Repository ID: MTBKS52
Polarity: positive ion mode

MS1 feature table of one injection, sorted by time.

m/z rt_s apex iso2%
450.241 897 1.7e1 -
507.441 897 1.6e1 -
539.166 897 5.3e1 -
142.994 897 3.5e1 -
592.534 897 3.4e1 -
532.447 897 2.5e1 -
569.555 897 1.5e1 -
467.252 898 6.3e1 -
447.226 898 5.7e1 -
590.516 898 3.6e1 -
381.192 898 2.2e1 -
429.241 898 4.0e1 -
606.554 898 2.8e1 -
594.558 898 2.7e1 -
114.018 898 1.9e1 -
824.462 898 1.8e1 -
117.966 898 1.7e1 -
543.169 899 4.2e1 -
542.186 899 3.6e1 -
138.984 899 2.7e1 -
549.478 899 1.5e1 -
505.221 899 6.5e1 -
341.147 899 4.5e1 -
614.349 900 8.0e1 -
616.372 900 4.6e1 -
617.367 900 4.4e1 -
529.217 900 2.4e1 -
601.391 900 2.0e1 -
137.969 900 1.5e1 -
182.965 900 7.7e1 -
282.265 900 6.9e1 -
615.364 900 6.9e1 -
336.308 900 4.9e1 -
245.220 900 3.9e1 -
641.351 900 2.4e1 -
644.580 900 2.0e1 -
599.376 901 5.4e1 -
730.465 901 4.1e1 -
608.559 901 3.0e1 -
604.543 901 2.9e1 -
554.530 901 2.6e1 -
303.220 901 2.4e1 -
314.271 901 4.4e1 -
524.479 901 3.2e1 -
632.560 901 2.6e1 -
970.521 901 2.1e1 -
537.473 901 1.7e1 -
607.560 901 1.6e1 -
417.227 901 1.5e1 -
336.315 902 7.3e1 -
186.981 902 5.3e1 -
533.389 902 5.2e1 -
286.892 902 2.5e1 -
540.179 902 2.0e1 -
113.523 902 1.9e1 -
576.495 902 3.0e1 -
632.578 902 2.5e1 -
596.581 902 2.2e1 -
311.239 902 1.6e1 -
117.963 903 2.3e1 -
636.598 903 2.3e1 -
676.625 903 2.0e1 -
339.254 903 1.9e1 -
568.545 903 3.1e1 -
496.449 903 2.9e1 -
603.360 903 2.8e1 -
609.227 904 5.3e1 -
621.225 904 4.2e1 -
576.508 904 2.7e1 -
604.527 904 2.6e1 -
223.982 904 5.3e1 -
520.454 904 3.6e1 -
543.160 904 3.1e1 -
509.455 904 2.2e1 -
903.435 904 2.1e1 -
551.403 905 3.9e1 -
314.259 905 3.3e1 -
506.438 905 3.2e1 -
767.383 905 2.1e1 -
470.445 905 1.7e1 -
141.986 905 8.9e1 -
533.395 905 8.6e1 -
713.426 905 4.2e1 -
522.466 905 4.0e1 -
539.503 905 1.9e1 -
100.962 906 3.0e1 -
167.984 906 1.8e1 -
649.600 906 1.6e1 -
100.017 906 6.6e1 -
975.486 906 5.6e1 -
291.260 906 3.8e1 -
562.502 906 3.7e1 -
447.218 906 2.8e1 -
664.619 906 1.6e1 -
270.276 906 1.6e1 -
243.877 907 7.1e1 -
145.959 907 5.8e1 -
146.981 907 2.3e1 -
672.599 907 1.7e1 -
528.517 907 1.5e1 -
